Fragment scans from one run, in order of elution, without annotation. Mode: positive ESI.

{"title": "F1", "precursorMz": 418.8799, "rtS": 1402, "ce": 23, "masses": [77.0677,113.9863,151.9890,396.7902], "heights": [873,877,964,999]}

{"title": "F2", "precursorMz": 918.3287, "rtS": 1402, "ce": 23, "masses": [186.7509,331.6333,377.4892], "heights": [999,903,988]}

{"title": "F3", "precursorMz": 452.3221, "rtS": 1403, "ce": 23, "masses": [52.0769,135.9115,142.9784,228.9616,305.8041,395.6901,441.1713], "heights": [551,555,536,999,532,578,544]}

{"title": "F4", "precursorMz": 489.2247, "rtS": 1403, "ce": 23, "masses": [86.0214,228.9605,396.2064,441.1488,489.2245], "heights": [54,84,51,50,999]}

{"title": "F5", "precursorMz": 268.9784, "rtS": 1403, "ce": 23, "masses": [109.9703,228.9609,228.9765,268.9780], "heights": [152,999,196,210]}

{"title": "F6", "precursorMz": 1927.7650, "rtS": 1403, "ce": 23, "masses": [228.9591,228.9716,315.3108,365.8222,396.7752,397.3700,786.3983,895.6330,1492.0625], "heights": [999,621,430,407,401,459,459,503,507]}

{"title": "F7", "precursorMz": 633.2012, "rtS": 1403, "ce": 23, "masses": [86.9831,120.8967,158.8460,187.1668,229.9060,328.0335,392.4222], "heights": [846,839,811,816,999,753,811]}

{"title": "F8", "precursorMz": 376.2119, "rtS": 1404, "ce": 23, "masses": [54.0120,139.0797,147.1602,172.9438,189.2296,199.9689,202.0890,206.9849,214.7582,228.9593,228.9711,257.3042,292.1500], "heights": [479,521,486,502,473,500,999,494,498,738,649,483,492]}

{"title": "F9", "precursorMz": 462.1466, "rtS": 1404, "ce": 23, "masses": [218.0315,228.9601,228.9721,356.9850,377.3284,408.4048], "heights": [509,999,816,624,599,592]}

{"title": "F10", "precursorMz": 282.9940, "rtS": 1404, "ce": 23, "masses": [81.9407,88.0898,91.0905,115.8981,264.0141,282.9929], "heights": [861,870,921,999,879,829]}

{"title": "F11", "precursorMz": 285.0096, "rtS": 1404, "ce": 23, "masses": [112.9097,128.1304,202.0891,224.0701,285.0098], "heights": [536,451,999,427,478]}

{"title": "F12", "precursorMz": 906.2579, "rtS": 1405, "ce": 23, "masses": [102.8523,107.9672,115.9164,202.0888,207.0229,228.9666,260.2701,356.0722,565.7685,710.1366,736.3381,772.1133,814.1052,863.7738], "heights": [250,283,249,498,268,999,266,371,275,331,303,287,290,272]}

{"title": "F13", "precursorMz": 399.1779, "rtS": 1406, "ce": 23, "masses": [228.9721,323.2083,353.7267,399.1774], "heights": [42,21,22,999]}

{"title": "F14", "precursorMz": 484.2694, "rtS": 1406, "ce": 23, "masses": [55.9619,58.0691,76.9103,175.1165,188.8719,193.1267,202.0873,228.9697,271.0735,300.3651,364.1150,484.2755], "heights": [326,384,371,415,349,336,377,553,347,330,426,999]}

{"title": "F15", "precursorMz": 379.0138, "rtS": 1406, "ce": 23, "masses": [51.6435,59.2692,61.6343,66.2876,75.4074,112.7483,114.5289,122.2754,134.5725,165.3890,166.1980,195.8492,228.9664], "heights": [631,723,651,697,644,666,863,732,800,737,778,751,999]}

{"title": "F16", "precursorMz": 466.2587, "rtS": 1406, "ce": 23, "masses": [101.9688,102.9902,145.0722,186.1850,202.0890,237.1845,383.6634,398.2931,456.3183], "heights": [411,457,441,445,999,450,476,501,516]}

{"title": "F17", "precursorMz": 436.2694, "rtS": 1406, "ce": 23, "masses": [58.0420,61.0690,228.9563,228.9707,245.9223,314.9596,419.0489], "heights": [367,365,544,999,392,360,347]}

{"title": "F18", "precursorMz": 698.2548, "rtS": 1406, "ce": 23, "masses": [80.9480,87.0533,179.9059,228.9648,405.9438,549.7562,597.0880], "heights": [673,458,505,999,533,488,511]}

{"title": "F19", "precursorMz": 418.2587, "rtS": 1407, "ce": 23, "masses": [202.0889,216.1343,235.9807,280.3430,350.2233,365.6685], "heights": [999,490,473,501,535,512]}

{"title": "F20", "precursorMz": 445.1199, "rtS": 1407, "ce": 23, "masses": [94.8995,202.0890,228.9653,298.2456], "heights": [532,999,983,526]}

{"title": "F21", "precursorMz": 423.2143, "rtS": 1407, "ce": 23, "masses": [58.0670,59.9360,101.9137,127.9035,202.0890,228.9626,251.0887,423.2137], "heights": [62,64,61,62,119,122,72,999]}

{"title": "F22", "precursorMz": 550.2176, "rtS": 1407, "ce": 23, "masses": [115.8997,136.8641,171.8281,202.0658,228.9627], "heights": [568,512,529,999,788]}

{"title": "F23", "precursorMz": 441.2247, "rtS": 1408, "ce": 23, "masses": [51.9543,77.9273,88.0686,228.9614,243.2156,244.0603,429.9795,441.2243], "heights": [35,34,32,59,29,36,31,999]}

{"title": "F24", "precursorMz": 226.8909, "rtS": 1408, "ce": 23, "masses": [52.7747,55.7888,69.7153,75.2908,79.4199,103.2781,103.2978,107.6176,190.8496,195.1218,226.8911], "heights": [725,730,667,759,764,705,758,818,723,834,999]}

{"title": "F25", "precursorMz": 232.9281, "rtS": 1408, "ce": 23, "masses": [125.0668,164.1401,190.0513], "heights": [999,990,948]}

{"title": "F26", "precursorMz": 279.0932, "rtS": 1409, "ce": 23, "masses": [59.9552,85.0454,219.9710,228.9658,240.9703,246.1269,279.0931], "heights": [56,57,59,65,49,56,999]}

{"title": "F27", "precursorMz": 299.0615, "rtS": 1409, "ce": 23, "masses": [56.9122,111.9046,122.0574,146.1453,149.8576,209.9812,225.1281], "heights": [410,395,411,463,402,448,999]}

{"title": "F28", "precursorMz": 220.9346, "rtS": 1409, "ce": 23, "masses": [90.9768,116.8474,124.0296,202.0889], "heights": [999,235,225,461]}

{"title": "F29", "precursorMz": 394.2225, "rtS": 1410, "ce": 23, "masses": [65.0317,84.9438,88.9155,148.1576,215.2232,253.0049,380.0756], "heights": [999,866,906,985,917,998,978]}

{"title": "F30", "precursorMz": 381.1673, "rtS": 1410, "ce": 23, "masses": [73.8543,79.8626,133.2038,158.4779,160.7272,228.9592,228.9718,381.1675], "heights": [47,51,48,54,54,58,89,999]}

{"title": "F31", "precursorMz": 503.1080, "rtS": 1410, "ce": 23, "masses": [64.0500,67.8860,149.0448,194.7697,281.0518,299.0616,395.4184,415.0380], "heights": [270,291,447,292,472,759,296,999]}

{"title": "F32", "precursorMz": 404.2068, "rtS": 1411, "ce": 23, "masses": [53.0403,98.0973,122.9133,148.0331,228.9637,265.0071,353.9454], "heights": [706,693,765,684,999,828,905]}

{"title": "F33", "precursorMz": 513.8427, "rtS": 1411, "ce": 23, "masses": [178.7844,228.9601,318.3008,479.2479], "heights": [821,999,829,774]}

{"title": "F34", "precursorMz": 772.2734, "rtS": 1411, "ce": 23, "masses": [107.8664,228.9649,286.0882,395.8376], "heights": [455,999,388,397]}

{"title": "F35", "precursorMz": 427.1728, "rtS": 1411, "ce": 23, "masses": [75.0868,134.1430,228.9657,427.1734], "heights": [132,149,216,999]}

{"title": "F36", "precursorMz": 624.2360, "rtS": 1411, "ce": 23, "masses": [69.0129,74.9943,82.9330,179.9246,193.0209,202.0891], "heights": [547,502,534,525,540,999]}

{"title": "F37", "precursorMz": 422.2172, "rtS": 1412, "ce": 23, "masses": [118.0685,142.0468,228.9712,344.9614,358.9806], "heights": [761,861,999,822,870]}

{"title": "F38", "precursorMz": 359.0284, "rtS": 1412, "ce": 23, "masses": [64.0614,79.0608,175.1130,202.0657,228.9677,303.0973,345.2457], "heights": [693,673,598,999,715,600,650]}

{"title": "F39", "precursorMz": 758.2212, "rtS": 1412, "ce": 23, "masses": [149.0451,167.0558,221.0847,225.0433,239.0950,281.0499,295.1028,299.0616,341.0177,355.0698,359.0290,415.0370,429.0885,503.1074], "heights": [74,112,213,68,217,276,81,999,96,437,308,350,565,511]}

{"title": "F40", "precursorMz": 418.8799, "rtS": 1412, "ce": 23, "masses": [113.9204,167.8960,202.0889,282.3463], "heights": [477,418,999,483]}

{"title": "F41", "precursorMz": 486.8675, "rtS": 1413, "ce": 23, "masses": [56.9527,62.9695,93.9690,142.1860,202.0779,207.0547,209.0743,226.2878,297.0901,307.8590,378.7658], "heights": [151,166,157,140,999,147,153,145,168,150,149]}

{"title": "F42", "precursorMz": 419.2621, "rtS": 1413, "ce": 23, "masses": [77.0276,202.0780,203.0822,228.9658,232.1463], "heights": [152,999,233,259,163]}

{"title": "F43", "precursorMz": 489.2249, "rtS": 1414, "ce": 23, "masses": [202.0675,202.0776,202.1878,228.9674,272.1979,319.0286,489.2246], "heights": [55,275,47,97,39,43,999]}

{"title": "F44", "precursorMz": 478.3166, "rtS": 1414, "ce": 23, "masses": [100.0683,112.0484,143.0453,202.0781,258.7443,407.7249], "heights": [272,186,268,999,200,223]}

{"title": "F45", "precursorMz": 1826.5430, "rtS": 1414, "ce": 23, "masses": [202.0776,217.2051,228.9559,228.9718,517.2575,550.6433,642.0956,1157.5946], "heights": [999,167,408,948,165,184,150,160]}

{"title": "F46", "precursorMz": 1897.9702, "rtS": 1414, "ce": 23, "masses": [185.6618,202.0777,203.2775,218.3102,245.1733,256.2286,273.6786,536.7438,629.8180,686.1107,875.3439,1180.9169], "heights": [149,999,180,165,167,156,168,200,176,168,169,195]}

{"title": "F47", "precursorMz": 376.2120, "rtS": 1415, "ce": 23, "masses": [57.8924,58.0195,58.0213,193.0332,202.0777,252.8714,269.1448], "heights": [160,165,165,160,999,168,187]}

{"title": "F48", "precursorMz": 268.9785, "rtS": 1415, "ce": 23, "masses": [56.0683,92.9348,156.9824,202.0782,203.0848,228.9690], "heights": [231,221,254,999,194,436]}

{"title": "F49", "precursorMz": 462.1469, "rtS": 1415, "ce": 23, "masses": [88.9784,132.0393,136.8676,171.9794,191.9333,202.0774,228.9643], "heights": [229,207,249,222,204,999,500]}

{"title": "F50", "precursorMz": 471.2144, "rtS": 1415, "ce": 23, "masses": [54.0285,65.0686,81.9097,116.8354,134.8695,140.8142,194.9259,202.0781,402.2265,471.2148], "heights": [150,147,137,152,167,149,159,999,132,882]}

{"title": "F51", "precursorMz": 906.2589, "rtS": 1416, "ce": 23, "masses": [132.9578,248.0899,263.9171,281.0517,355.0694,373.6663,383.2222,390.9586,429.0872,521.9633,540.9073,742.5646], "heights": [346,334,329,337,999,323,352,356,761,362,390,384]}

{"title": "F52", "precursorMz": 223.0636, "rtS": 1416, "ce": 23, "masses": [92.0739,147.8775,223.0638], "heights": [208,230,999]}

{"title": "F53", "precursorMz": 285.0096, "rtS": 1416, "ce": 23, "masses": [68.4755,108.7907,141.2632,188.5223,189.3738,203.5680], "heights": [924,905,893,999,895,977]}

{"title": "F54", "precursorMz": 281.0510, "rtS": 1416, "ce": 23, "masses": [64.0773,75.9310,83.8665,111.1494,132.0546,150.1751,253.2946,281.0505], "heights": [342,307,407,329,345,320,395,999]}

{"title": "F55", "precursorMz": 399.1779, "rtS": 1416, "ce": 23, "masses": [69.9268,99.9447,118.8395,178.8633,228.9614,267.1492,394.0950,399.1775], "heights": [18,19,18,20,61,17,20,999]}

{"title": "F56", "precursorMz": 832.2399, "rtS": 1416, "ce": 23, "masses": [221.0847,239.0944,281.0514,299.0618,355.0699,359.0288,415.0370,429.0897,503.1096,656.6763], "heights": [237,123,138,256,999,101,167,155,94,80]}

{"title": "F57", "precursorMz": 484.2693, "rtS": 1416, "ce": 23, "masses": [52.8925,228.9684,264.7428,298.7148,323.8914,484.2759], "heights": [460,999,430,433,496,691]}

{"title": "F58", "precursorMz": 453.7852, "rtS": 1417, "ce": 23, "masses": [51.0703,88.9956,141.1464,295.9584], "heights": [999,804,772,926]}

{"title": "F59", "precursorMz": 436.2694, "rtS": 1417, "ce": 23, "masses": [77.1055,228.9650,302.8306,353.1807,374.3107,387.1754], "heights": [292,999,294,315,320,290]}

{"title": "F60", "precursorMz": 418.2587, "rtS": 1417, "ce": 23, "masses": [127.9851,129.1105,156.8946,177.7921,238.9327,363.1060,370.2915], "heights": [999,803,902,894,990,922,970]}

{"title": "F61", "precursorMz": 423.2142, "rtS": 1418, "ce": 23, "masses": [108.0277,120.9634,183.8493,202.0659,228.9574,228.9718,241.0779,382.7325,423.2143], "heights": [61,66,64,124,136,143,70,81,999]}

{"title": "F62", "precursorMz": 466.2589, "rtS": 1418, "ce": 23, "masses": [95.1041,199.0525,202.1293,285.9374,392.7707], "heights": [918,801,817,803,999]}

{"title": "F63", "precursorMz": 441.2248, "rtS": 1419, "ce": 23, "masses": [75.0197,143.1178,196.1257,228.9641,242.1424,441.2246], "heights": [31,43,36,46,34,999]}

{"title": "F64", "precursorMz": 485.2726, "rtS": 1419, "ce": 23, "masses": [70.9243,129.8973,172.0125,197.8189,200.2279,228.9597,296.1201], "heights": [519,449,404,379,481,999,380]}

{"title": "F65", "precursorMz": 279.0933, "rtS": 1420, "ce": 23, "masses": [79.0089,183.0023,202.0890,228.9692,279.0934], "heights": [54,48,101,85,999]}

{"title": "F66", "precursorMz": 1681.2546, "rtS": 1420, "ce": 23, "masses": [169.2542,228.9708,414.9061,423.2554,536.0839,573.4031,829.1132,1000.9171,1039.4487,1344.9606,1590.6033], "heights": [714,999,718,730,625,644,769,684,749,879,742]}

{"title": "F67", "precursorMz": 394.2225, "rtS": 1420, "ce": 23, "masses": [55.6210,56.6500,57.3379,76.5926,86.0976,173.5641,206.5705,228.9602,316.6903], "heights": [819,756,731,906,833,767,820,999,803]}

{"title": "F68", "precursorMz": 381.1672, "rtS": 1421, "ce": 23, "masses": [54.9105,88.9780,118.8708,136.9721,172.9959,228.9638,381.1670], "heights": [53,58,66,53,61,99,999]}

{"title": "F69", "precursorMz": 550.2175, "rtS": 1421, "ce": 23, "masses": [107.8499,117.9718,228.9684,230.2542], "heights": [683,804,999,611]}

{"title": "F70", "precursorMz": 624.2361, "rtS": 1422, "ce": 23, "masses": [197.1060,228.9557,228.9718,275.9012,312.8938,334.9574,435.7867,492.5227], "heights": [182,454,999,184,207,180,214,172]}

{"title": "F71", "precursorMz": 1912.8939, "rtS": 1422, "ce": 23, "masses": [156.9148,205.7957,213.3707,223.7326,228.9714,258.9686,276.9147,429.2369,555.4643,998.0070,1060.8351,1119.6804,1386.3439,1758.8693], "heights": [214,223,234,221,999,229,280,250,233,278,251,286,270,265]}

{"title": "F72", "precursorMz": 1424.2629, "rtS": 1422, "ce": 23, "masses": [191.0345,206.9577,329.6765,338.1405,382.6964,383.2574,386.1300,441.6624,772.9389,874.3630,1006.2219,1119.3187,1287.8536], "heights": [843,847,748,892,839,815,820,999,862,908,863,782,915]}

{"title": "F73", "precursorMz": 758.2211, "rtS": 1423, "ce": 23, "masses": [149.0451,221.0848,225.0432,239.0947,281.0508,286.8060,295.1041,299.0615,341.0174,355.0696,359.0280,415.0365,429.0880,503.1079], "heights": [114,120,138,113,453,65,112,999,106,478,406,492,558,599]}

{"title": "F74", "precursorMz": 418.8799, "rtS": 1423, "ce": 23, "masses": [50.9043,52.1375,58.7296,66.1367,118.4903,144.4828,168.6799,188.5622,198.9870,377.8844], "heights": [814,731,740,999,863,849,774,732,740,939]}

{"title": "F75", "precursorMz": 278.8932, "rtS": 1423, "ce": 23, "masses": [215.7674,228.9661], "heights": [526,999]}

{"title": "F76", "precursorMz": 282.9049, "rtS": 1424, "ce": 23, "masses": [51.4402,54.7130,60.2595,61.6860,76.1632,104.8586,121.3511,133.7565,157.4447,177.5652,177.9066], "heights": [994,840,898,798,897,848,818,999,948,955,855]}

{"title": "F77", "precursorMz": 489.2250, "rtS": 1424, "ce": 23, "masses": [84.0639,184.0310,199.0727,202.0890,244.7692,440.7110,474.1360], "heights": [522,542,589,999,442,511,489]}

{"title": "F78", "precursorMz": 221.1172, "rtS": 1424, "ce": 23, "masses": [90.9768,101.1351,117.9570,170.2172,221.1172], "heights": [290,59,49,58,999]}

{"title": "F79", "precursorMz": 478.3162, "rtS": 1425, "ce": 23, "masses": [57.9270,75.9859,187.8711], "heights": [990,999,974]}

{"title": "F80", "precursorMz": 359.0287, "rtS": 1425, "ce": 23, "masses": [55.9743,89.9965,202.0891,305.1187], "heights": [489,484,999,523]}

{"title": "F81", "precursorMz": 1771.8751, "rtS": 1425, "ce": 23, "masses": [228.9653,266.1387,668.1319,727.8477,1029.9427], "heights": [999,144,133,130,132]}

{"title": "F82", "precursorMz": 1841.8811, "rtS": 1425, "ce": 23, "masses": [277.6296,283.2597,319.1512,551.5331,646.3959,678.4189,788.9198,848.2592,1162.9812,1209.1654,1412.4316,1457.9226,1468.2317,1758.0724], "heights": [835,858,799,866,819,759,844,826,862,765,999,839,865,856]}

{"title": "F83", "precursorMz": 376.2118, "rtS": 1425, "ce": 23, "masses": [70.9624,71.8947,172.9603,184.1956,253.2489], "heights": [976,849,786,767,999]}

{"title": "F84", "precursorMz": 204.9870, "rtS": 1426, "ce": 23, "masses": [58.9149,63.8830,88.9781,204.9872], "heights": [128,136,223,999]}

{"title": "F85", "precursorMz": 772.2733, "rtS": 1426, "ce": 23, "masses": [80.9478,95.1269,180.9288,228.9641,239.0947,284.0018,526.4564,624.6529], "heights": [963,613,554,999,906,589,685,820]}

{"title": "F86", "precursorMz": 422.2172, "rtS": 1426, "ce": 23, "masses": [167.1018,202.0657,211.0046,228.9623,257.9239,275.9765], "heights": [591,930,514,999,518,528]}

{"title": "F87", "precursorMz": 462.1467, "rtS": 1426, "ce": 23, "masses": [54.0810,104.0523,256.9541,296.8651,442.3431], "heights": [674,999,663,731,710]}

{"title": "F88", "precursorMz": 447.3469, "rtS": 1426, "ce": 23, "masses": [52.0212,68.0384,123.0803,221.9431,316.8739,323.7481,330.8001,393.3083], "heights": [786,884,999,903,907,969,905,902]}

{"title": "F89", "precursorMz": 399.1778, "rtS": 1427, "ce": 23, "masses": [59.9223,137.0858,228.9703,283.1493,319.6679,342.0387,399.1774], "heights": [19,26,25,22,27,20,999]}

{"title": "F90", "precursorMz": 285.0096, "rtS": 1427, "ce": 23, "masses": [50.2776,76.7837,79.0765,87.4251,167.7105,184.4553,222.4079], "heights": [880,999,822,769,805,769,902]}

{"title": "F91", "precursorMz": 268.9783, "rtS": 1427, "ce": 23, "masses": [62.6805,63.1036,80.6795,80.7755,81.2809,99.6794,121.4933,125.5593,128.9299,146.9864,147.4216,152.4376,164.1691,201.6272], "heights": [797,795,814,999,802,923,850,832,842,751,997,858,779,972]}

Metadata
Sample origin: Homo sapiens
MS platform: Thermo Orbitrap Exploris 240
Run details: time: 72 hours post infection; material: cultured fibroblast cells; treatment: mock infection; strain: HFF-hTERT fibroblasts; sample source: Primary human fibroblast cells (HFF)
Title: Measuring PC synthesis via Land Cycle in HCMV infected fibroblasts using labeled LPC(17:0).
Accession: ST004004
